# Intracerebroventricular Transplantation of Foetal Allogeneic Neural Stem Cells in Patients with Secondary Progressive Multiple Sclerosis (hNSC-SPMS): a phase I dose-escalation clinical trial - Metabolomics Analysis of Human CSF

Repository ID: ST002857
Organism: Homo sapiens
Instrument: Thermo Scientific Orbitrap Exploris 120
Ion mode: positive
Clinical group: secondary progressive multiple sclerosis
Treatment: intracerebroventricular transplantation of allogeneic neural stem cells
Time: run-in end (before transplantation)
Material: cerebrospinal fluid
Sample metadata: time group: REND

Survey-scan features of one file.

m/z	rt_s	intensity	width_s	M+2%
407.8478	130	8.7e4	3	-
393.2976	130	7.5e4	4	-
640.2316	130	6.7e4	4	-
343.2858	130	6.0e4	3	-
377.0392	130	5.2e4	1	-
359.2404	130	4.9e4	2	-
243.1955	130	4.9e4	3	-
536.1656	130	4.4e4	7	-
125.0962	130	3.9e4	1	-
299.1829	130	3.5e5	9	-
165.1386	130	1.6e5	1	-
283.0303	130	5.8e4	1	-
307.1879	130	4.8e4	11	-
111.1170	130	7.4e5	1	-
311.1853	130	6.0e5	1	-
176.1070	130	5.2e5	1	-
327.0082	130	4.3e5	1	-
329.0052	130	4.1e5	1	-
431.0681	130	2.9e5	2	21
333.1673	130	2.2e5	1	-
88.5092	130	1.0e5	8	-
89.0084	130	4.4e4	3	-
110.5219	130	4.7e5	8	-
113.0711	130	3.3e5	2	-
109.0226	130	3.0e5	8	-
407.3464	130	1.8e5	4	-
118.5278	130	1.8e5	8	-
929.2258	130	1.3e5	7	-
406.8397	130	1.2e5	4	-
398.8423	130	9.2e4	6	-
152.9949	130	6.0e4	8	-
397.3326	131	1.6e5	4	-
384.3249	131	1.3e5	5	-
449.0788	131	9.9e4	4	-
90.0085	131	9.0e4	4	-
229.0682	131	8.0e4	1	-
339.2141	131	6.4e4	3	-
209.1536	131	4.1e5	2	-
484.1160	131	9.8e4	1	-
235.1304	131	4.1e5	1	-
495.1524	131	1.1e5	1	-
537.1185	131	5.2e4	1	-
497.1493	131	4.2e4	1	-
295.1177	131	7.3e5	1	-
235.0691	131	6.9e5	1	-
357.0669	131	6.7e5	1	6
119.0854	131	5.9e5	1	-
299.1490	131	5.9e5	1	-
867.3721	131	4.5e5	1	24
501.2964	131	3.8e5	1	-
135.0805	131	3.7e5	1	-
165.0758	131	3.1e5	1	-
276.0955	131	2.9e5	1	-
408.1179	131	2.6e5	1	-
446.2537	131	2.6e5	1	-
515.1365	131	1.9e5	1	-
641.1562	131	1.9e5	1	-
494.2539	131	1.8e5	1	-
473.2645	131	1.8e5	1	-
573.1687	131	1.6e5	1	-
483.2489	131	1.5e5	1	-
256.5823	131	1.0e5	1	-
502.2801	131	9.8e4	1	-
135.0790	131	9.8e4	1	-
68.9935	131	9.0e4	3	-
277.0956	131	8.7e4	1	-
487.2801	131	8.5e4	1	-
234.0714	131	6.3e4	1	-
265.0897	131	6.2e4	2	-
554.2726	131	5.9e4	2	-
119.5231	131	3.9e4	5	-
130.9047	131	3.9e4	1	-
271.1880	132	7.2e5	1	-
391.0913	132	3.2e5	1	-
121.9663	132	3.0e5	5	-
435.0555	132	2.8e5	1	11
243.5221	132	2.4e5	1	-
223.0088	132	2.0e5	1	-
481.0611	132	1.8e5	1	-
445.0108	132	1.6e5	1	-
151.1118	132	1.4e5	1	-
249.2061	132	1.4e5	1	-
174.1277	132	1.4e5	9	-
299.0618	132	1.1e5	1	-
211.1693	132	1.0e5	1	-
88.0758	132	9.0e4	6	-
264.5877	132	8.3e4	1	-
839.4198	132	7.2e4	1	-
100.1123	132	6.7e4	10	-
478.2199	132	5.5e4	1	-
67.0416	132	4.8e4	2	-
169.1223	132	4.5e4	7	-
91.5047	132	4.1e4	6	-
295.1905	132	6.7e5	1	-
80.0495	132	2.7e5	4	-
79.0291	132	8.0e4	1	-
496.3400	132	6.7e4	4	-
145.9792	132	6.0e4	5	-
391.3329	132	5.4e4	6	-
852.2304	132	4.3e4	2	-
199.1693	132	4.1e4	7	-
670.1568	132	4.0e4	5	-
85.0761	132	6.4e5	2	-
113.0711	132	5.7e5	1	-
83.0605	132	4.5e5	1	-
113.9638	132	4.3e5	8	-
99.0138	132	1.2e5	5	-
163.0978	132	9.8e4	2	-
227.2006	132	9.7e4	1	-
69.0446	132	9.3e4	1	-
924.2704	132	8.0e4	4	-
77.9988	132	6.7e4	8	-
163.9905	132	5.9e4	8	-
95.0605	132	5.4e4	3	-
434.3060	132	5.0e4	2	-
122.0714	132	4.9e4	2	-
213.1417	132	4.6e4	5	-
433.7996	132	4.4e4	5	-
427.2666	132	4.0e4	2	-
343.2857	132	3.9e4	2	-
167.1251	133	5.1e5	1	-
124.0871	133	4.4e5	1	-
172.1696	133	2.1e5	1	-
87.0918	133	1.4e5	1	-
128.1183	133	1.3e5	5	-
171.1379	133	1.0e5	1	-
286.1438	133	9.4e4	2	-
126.1027	133	8.6e4	4	-
168.9195	133	3.8e4	5	-
413.2875	133	5.0e5	1	-
423.1991	133	4.0e5	1	-
373.2949	133	8.3e4	1	-
179.0927	133	6.9e4	4	-
669.1564	133	6.9e4	4	-
383.2589	133	4.6e4	2	-
704.1935	133	1.4e5	3	46
785.1472	133	1.2e5	4	-
372.8818	133	1.1e5	4	-
780.1917	133	1.1e5	4	-
188.0921	133	7.2e5	1	-
167.0554	133	2.2e5	1	-
709.1482	133	1.6e5	4	39
149.0449	133	1.5e5	1	-
298.3469	133	1.4e5	2	-
797.1623	133	8.6e4	4	51
201.1849	133	7.9e4	3	-
189.0917	133	6.6e4	1	-
323.1466	133	4.4e4	1	-
804.2649	133	3.8e4	3	-
786.1833	133	3.7e4	5	-
745.1543	133	3.7e4	6	-
114.0735	134	4.9e5	1	-
179.1066	134	2.1e5	1	-
929.2257	134	1.1e5	4	-
190.0714	134	1.1e5	2	-
111.0919	134	8.0e4	4	-
434.8072	134	3.8e4	4	-
250.1187	134	1.8e5	1	-
137.1326	134	1.7e5	1	-
305.1724	134	1.6e5	1	-
209.9460	134	6.1e4	5	-
610.1846	134	7.5e4	5	34
411.2719	134	1.0e5	3	-
333.0651	134	6.3e4	1	-
360.2146	134	3.9e4	2	-
371.2773	134	3.7e4	3	-
559.1317	135	3.6e5	4	-
212.2009	135	3.5e5	1	-
369.2612	135	2.5e5	2	-
451.2093	135	2.2e5	1	-
130.5334	135	1.8e5	4	-
423.1990	135	1.7e5	1	-
329.2687	135	1.2e5	2	-
435.1779	135	1.1e5	2	-
561.1281	135	9.0e4	4	-
503.0871	135	7.0e4	3	-
429.2271	135	5.6e4	1	-
94.0452	135	4.0e4	9	-
209.1900	135	3.9e4	1	-
90.0085	135	8.9e4	3	-
264.0353	135	4.0e4	2	-
407.1830	135	4.4e5	1	-
281.1384	135	1.9e5	1	-
505.0869	136	1.4e5	4	25
243.0838	136	7.0e4	1	-
217.1621	136	4.2e4	2	-
257.1148	136	3.4e5	1	-
235.1329	136	1.7e5	1	-
458.9819	136	6.8e4	2	-
183.9856	136	5.5e4	2	-
224.0633	136	6.9e5	1	7
299.0618	136	6.7e5	1	-
299.0794	136	6.6e5	1	-
135.0030	136	4.3e5	1	-
808.5834	136	3.3e5	1	-
281.0511	136	3.1e5	1	-
338.0739	136	2.9e5	1	-
159.9692	136	2.8e5	2	-
304.8943	136	2.4e5	5	-
322.0777	136	2.3e5	1	-
